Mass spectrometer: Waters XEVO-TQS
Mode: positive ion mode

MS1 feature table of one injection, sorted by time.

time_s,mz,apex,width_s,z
276,87.379,3.8e6,35,-
276,116.117,3.4e6,20,-
276,132.695,2.9e6,6,-
277,87.955,3.5e6,25,-
277,127.574,3.1e6,7,-
277,198.876,2.9e6,6,-
278,115.925,3.6e6,22,-
279,178.714,3.8e6,8,-
279,87.763,3.8e6,14,-
279,133.719,3.3e6,10,-
279,178.970,3.0e6,9,-
280,134.039,3.7e6,6,-
280,180.378,3.7e6,31,-
280,144.664,3.5e6,14,-
280,88.019,3.1e6,18,-
281,104.148,3.7e6,18,-
281,193.820,3.7e6,22,-
281,144.600,3.7e6,14,-
281,132.951,3.2e6,8,-
281,149.976,2.8e6,22,-
281,227.230,2.7e6,10,-
282,133.527,3.9e6,7,-
282,164.249,3.7e6,46,-
282,123.734,3.7e6,19,-
282,97.556,3.6e6,13,-
282,193.691,3.4e6,8,-
282,177.370,3.3e6,10,-
282,129.686,3.3e6,13,-
282,179.226,3.2e6,26,-
282,117.461,3.2e6,7,-
282,218.654,3.0e6,8,-
283,99.988,3.9e6,30,-
283,115.605,3.6e6,10,-
283,141.399,3.5e6,12,-
283,145.176,3.2e6,12,-
283,87.891,3.1e6,6,-
283,118.549,2.9e6,8,-
284,300.580,3.7e6,20,-
284,164.313,3.5e6,9,-
284,118.870,3.2e6,15,-
285,103.956,3.4e6,9,-
285,95.380,2.9e6,9,-
286,144.728,3.9e6,18,-
286,118.806,3.3e6,10,-
287,101.652,3.4e6,8,-
287,99.732,3.0e6,10,-
288,130.006,3.7e6,26,-
288,118.934,3.2e6,12,-
289,58.449,2.9e6,8,-
290,98.196,3.8e6,31,-
290,142.487,3.7e6,4,-
290,199.388,3.4e6,17,-
290,199.196,2.9e6,9,-
290,119.126,2.9e6,7,-
291,115.861,3.8e6,36,-
291,60.497,3.5e6,20,-
291,102.164,3.5e6,19,-
291,87.891,3.1e6,11,-
291,123.990,3.1e6,4,-
292,301.156,3.7e6,39,-
292,127.702,3.7e6,19,-
292,178.778,3.6e6,12,-
292,132.951,3.3e6,19,-
292,115.733,2.8e6,5,-
292,179.098,2.8e6,7,-
293,149.848,3.5e6,26,-
294,117.717,3.8e6,25,-
295,178.970,3.4e6,6,-
296,144.856,3.7e6,30,-
296,121.302,3.6e6,42,-
296,140.887,3.5e6,15,-
296,178.650,3.5e6,11,-
296,87.827,3.4e6,7,-
296,88.083,3.3e6,13,-
296,115.925,3.0e6,8,-
296,164.377,2.9e6,11,-
297,190.875,3.7e6,7,-
297,178.586,3.7e6,13,-
297,116.181,3.4e6,9,-
297,99.924,3.3e6,7,-
297,182.107,3.3e6,8,-
297,198.812,3.3e6,14,-
297,199.324,3.2e6,10,-
297,180.378,3.1e6,11,-
297,194.140,2.5e6,5,-
298,142.487,3.7e6,6,-
298,134.039,3.3e6,20,-
298,149.592,2.9e6,8,-
298,190.811,2.9e6,9,-
299,129.750,3.9e6,11,-
299,143.191,3.4e6,15,-
299,143.639,3.3e6,10,-
299,198.748,2.9e6,12,-
299,123.542,2.7e6,7,-
300,102.036,3.6e6,18,-
300,300.580,3.6e6,9,-
300,144.536,3.4e6,29,-
300,55.824,3.3e6,11,-
300,118.806,3.3e6,12,-
300,149.784,3.0e6,15,-
301,104.020,3.8e6,17,-
301,191.323,3.5e6,22,-
301,198.684,3.2e6,7,-
302,163.289,3.8e6,26,-
302,88.211,3.1e6,5,-
303,128.022,3.8e6,11,-
303,129.942,3.6e6,24,-
303,144.472,3.1e6,13,-
303,133.911,2.8e6,9,-
304,88.147,3.0e6,11,-
305,184.283,3.2e6,20,-
305,190.939,3.1e6,7,-
305,130.134,2.9e6,7,-
306,198.876,3.6e6,6,-
306,226.782,2.8e6,13,-
307,116.181,2.6e6,7,-
308,115.925,3.7e6,5,-
308,178.970,3.6e6,12,-
308,178.714,3.3e6,32,-
308,193.948,3.0e6,9,-
309,55.952,3.7e6,16,-
309,218.782,3.6e6,8,-
309,118.934,3.5e6,15,-
309,113.045,3.5e6,10,-
309,88.083,3.5e6,9,-
309,87.635,3.4e6,10,-
310,162.265,3.4e6,24,-
310,132.823,3.2e6,12,-
310,191.323,3.1e6,17,-
310,141.079,3.0e6,9,-
310,104.148,3.0e6,12,-
310,140.823,2.8e6,6,-
311,123.990,3.8e6,35,-
311,163.353,3.8e6,37,-
311,98.196,3.7e6,14,-
311,127.766,3.3e6,16,-
311,99.796,3.1e6,9,-
311,118.678,3.0e6,6,-
311,149.720,3.0e6,14,-
311,171.034,2.8e6,10,-
312,96.276,3.8e6,50,-
312,198.748,3.4e6,9,-
312,97.556,3.4e6,26,-
313,102.036,3.8e6,7,-
313,129.686,3.6e6,14,-
313,198.812,3.6e6,21,-
313,99.988,3.4e6,10,-
314,101.972,3.1e6,25,-
315,163.289,3.7e6,20,-
315,179.162,3.5e6,11,-
315,180.378,3.4e6,12,-
315,133.847,3.2e6,8,-
315,74.322,3.0e6,23,-
316,99.860,3.9e6,10,-
316,226.974,3.5e6,10,-
316,117.461,3.2e6,23,-
316,140.759,3.2e6,9,-
316,144.152,2.9e6,4,-
316,131.799,2.7e6,9,-
317,282.979,3.8e6,23,-
317,100.180,3.5e6,14,-
317,101.844,3.4e6,17,-
318,145.176,3.9e6,20,-
318,123.670,3.8e6,54,-
318,61.201,3.1e6,6,-
319,103.956,3.9e6,14,-
319,145.112,3.6e6,5,-
319,87.827,3.4e6,29,-
319,115.797,3.2e6,11,-
319,227.038,2.9e6,6,-
319,143.896,2.9e6,10,-
319,103.764,2.7e6,10,-
320,218.974,3.7e6,9,-
320,128.214,3.6e6,7,-
320,130.006,3.6e6,11,-
320,144.856,3.5e6,10,-
320,99.284,3.1e6,16,-
320,149.272,3.1e6,13,-
321,150.104,2.9e6,6,-
322,129.622,3.8e6,15,-
322,127.830,3.4e6,6,-
322,142.295,3.4e6,14,-
322,113.045,3.2e6,8,-
322,226.846,3.0e6,15,-
323,123.542,3.6e6,12,-
324,115.989,3.3e6,11,-
324,227.102,3.3e6,8,-
324,118.742,2.9e6,10,-
324,129.814,2.9e6,20,-
325,218.910,3.6e6,17,-
325,104.084,3.3e6,17,-
325,102.164,3.1e6,19,-
325,144.536,3.0e6,14,-
325,171.098,2.6e6,7,-
325,116.117,2.5e6,5,-
326,199.132,3.6e6,25,-
326,56.080,3.1e6,13,-
326,60.497,3.1e6,13,-
326,144.152,3.1e6,18,-
326,129.750,3.0e6,14,-
326,300.516,3.0e6,12,-
326,84.627,2.7e6,5,-
327,283.107,3.4e6,11,-
327,118.806,3.1e6,9,-
327,256.865,2.9e6,9,-
327,116.181,2.9e6,11,-
327,198.748,2.6e6,11,-
328,190.875,3.1e6,7,-
328,147.800,3.1e6,4,-
329,178.778,3.4e6,8,-
329,102.036,3.4e6,11,-
329,150.104,3.3e6,5,-
329,178.906,3.3e6,11,-
329,123.606,2.7e6,6,-
330,145.240,3.6e6,16,-
330,104.020,3.6e6,16,-
330,127.638,3.4e6,6,-
330,198.684,3.3e6,8,-
330,140.759,3.0e6,8,-
330,178.970,2.8e6,7,-
331,144.920,3.9e6,35,-
331,143.896,3.1e6,11,-
332,123.670,3.5e6,9,-
332,178.842,3.4e6,11,-
332,130.134,2.8e6,16,-
333,198.876,3.6e6,20,-
333,191.003,3.2e6,13,-
333,149.592,3.0e6,14,-
334,282.659,3.1e6,13,-
335,199.452,3.3e6,7,-
335,150.168,3.3e6,9,-
335,179.098,3.1e6,5,-
335,143.703,2.8e6,12,-
335,97.556,2.7e6,8,-
336,95.380,3.5e6,11,-
336,143.832,2.7e6,16,-
337,74.322,3.9e6,14,-
337,149.784,3.4e6,16,-
338,119.062,3.3e6,8,-
339,121.430,3.7e6,12,-
339,129.878,3.7e6,9,-
339,119.126,3.6e6,9,-
339,198.684,3.1e6,11,-
340,104.148,3.9e6,9,-
340,218.974,3.9e6,6,-
340,282.979,3.5e6,10,-
340,133.847,3.5e6,14,-
340,88.083,3.2e6,12,-
340,140.375,2.9e6,8,-
341,178.650,3.6e6,8,-
341,87.379,3.5e6,34,-
341,99.284,3.5e6,8,-
341,100.052,3.4e6,4,-
341,58.449,3.4e6,6,-
341,149.656,3.3e6,13,-
341,99.540,2.6e6,5,-
342,218.846,3.7e6,17,-
342,127.830,3.6e6,13,-
342,124.118,3.5e6,22,-
342,198.812,2.9e6,7,-
343,218.654,3.3e6,10,-
343,199.068,3.2e6,12,-
343,227.038,3.0e6,12,-
344,218.782,3.8e6,9,-
344,194.076,3.6e6,13,-
344,123.990,3.6e6,11,-
344,140.823,3.5e6,8,-
344,101.972,3.3e6,25,-
344,112.917,3.0e6,5,-
344,149.976,2.9e6,9,-
344,143.896,2.7e6,5,-
345,117.589,3.7e6,9,-
345,144.728,3.5e6,9,-
345,198.876,3.5e6,13,-
345,121.366,3.2e6,11,-
345,198.748,3.1e6,9,-
346,123.542,3.7e6,22,-
347,198.620,3.8e6,10,-
347,84.947,3.5e6,17,-
347,200.220,3.5e6,9,-
347,115.733,3.4e6,12,-
348,87.379,3.5e6,5,-
348,170.778,3.3e6,13,-
348,171.034,3.1e6,6,-
348,149.912,3.0e6,12,-
349,178.778,3.3e6,9,-
349,85.011,3.0e6,4,-
350,193.820,2.8e6,5,-
351,191.323,3.9e6,25,-
351,103.892,3.6e6,10,-
351,129.942,3.1e6,5,-
351,300.516,3.1e6,13,-
352,227.038,3.9e6,5,-
353,60.561,3.7e6,46,-
353,130.070,3.7e6,12,-
353,100.052,3.4e6,12,-
353,101.844,3.4e6,11,-
353,133.911,3.1e6,10,-
354,99.860,3.8e6,24,-
354,198.684,3.7e6,7,-
354,129.814,3.6e6,10,-
354,140.951,3.5e6,18,-
354,117.461,3.5e6,19,-
354,190.939,3.4e6,10,-
355,123.734,3.8e6,39,-
355,140.759,3.8e6,24,-
355,116.053,3.7e6,5,-
355,88.211,3.4e6,11,-
355,132.055,3.1e6,8,-
355,177.946,3.0e6,11,-
356,129.878,3.9e6,22,-
356,119.062,3.7e6,7,-
356,115.861,3.2e6,22,-
356,124.182,3.2e6,21,-
357,118.806,3.4e6,21,-
358,149.848,3.8e6,10,-
358,61.201,3.4e6,20,-
358,218.782,3.1e6,8,-
358,75.026,2.8e6,13,-
359,87.891,3.7e6,10,-
359,127.830,3.7e6,34,-
359,121.302,3.5e6,20,-
359,179.098,3.4e6,7,-
359,101.908,3.2e6,30,-
360,144.984,3.9e6,15,-
360,60.497,2.9e6,14,-
361,88.147,3.8e6,18,-
361,142.231,3.8e6,32,-
361,144.024,3.7e6,10,-
361,116.117,3.4e6,17,-
361,118.678,3.1e6,13,-
361,143.768,2.7e6,5,-
364,141.399,3.6e6,10,-
364,282.851,3.6e6,14,-
364,56.016,2.4e6,6,-
365,104.084,3.1e6,16,-
365,118.998,2.9e6,13,-
365,134.103,2.8e6,16,-
365,104.020,2.7e6,10,-
366,129.750,3.8e6,12,-
366,149.272,3.5e6,11,-
366,129.686,3.3e6,5,-
366,178.778,2.8e6,7,-
367,127.638,3.5e6,19,-
367,97.492,3.0e6,11,-
368,282.723,3.6e6,21,-
368,133.783,3.4e6,9,-
370,96.276,3.6e6,27,-
370,144.856,3.6e6,12,-
370,116.053,3.6e6,14,-
370,140.695,3.3e6,15,-
370,58.449,3.2e6,8,-
370,84.883,2.9e6,18,-
370,130.070,2.9e6,13,-
370,117.525,2.5e6,8,-
370,56.144,2.5e6,8,-
372,184.283,3.5e6,23,-
372,198.940,3.0e6,8,-
372,117.461,2.9e6,8,-
372,198.748,2.9e6,13,-
373,123.606,3.8e6,17,-
373,87.763,3.5e6,34,-
373,144.088,3.1e6,7,-
374,117.589,3.2e6,14,-
374,149.784,3.1e6,5,-
374,218.717,2.9e6,13,-
375,129.942,3.8e6,21,-
375,55.888,3.2e6,9,-
375,101.844,2.9e6,11,-
376,142.487,3.7e6,8,-
376,282.915,3.5e6,16,-
376,159.321,3.2e6,9,-
377,115.797,3.5e6,7,-
377,131.799,2.6e6,10,-
378,115.989,3.8e6,12,-
378,127.894,3.8e6,12,-
378,117.653,3.7e6,9,-
378,103.892,3.6e6,12,-
378,178.970,3.6e6,38,-
378,118.101,3.3e6,12,-
378,84.691,3.3e6,7,-
378,144.536,3.2e6,18,-
378,100.180,2.8e6,14,-
379,179.226,3.4e6,8,-
379,97.620,2.9e6,7,-
379,159.641,2.8e6,8,-
379,178.714,2.8e6,7,-
379,282.979,2.7e6,10,-
380,128.278,3.7e6,24,-
380,145.112,3.1e6,12,-
380,88.211,3.1e6,12,-
380,149.720,3.1e6,12,-
381,177.370,3.7e6,10,-
381,132.951,3.5e6,12,-
381,100.052,3.3e6,15,-
381,118.293,3.1e6,12,-
382,301.220,3.4e6,19,-
382,104.084,3.4e6,13,-
382,227.294,3.2e6,13,-
382,98.260,3.0e6,6,-
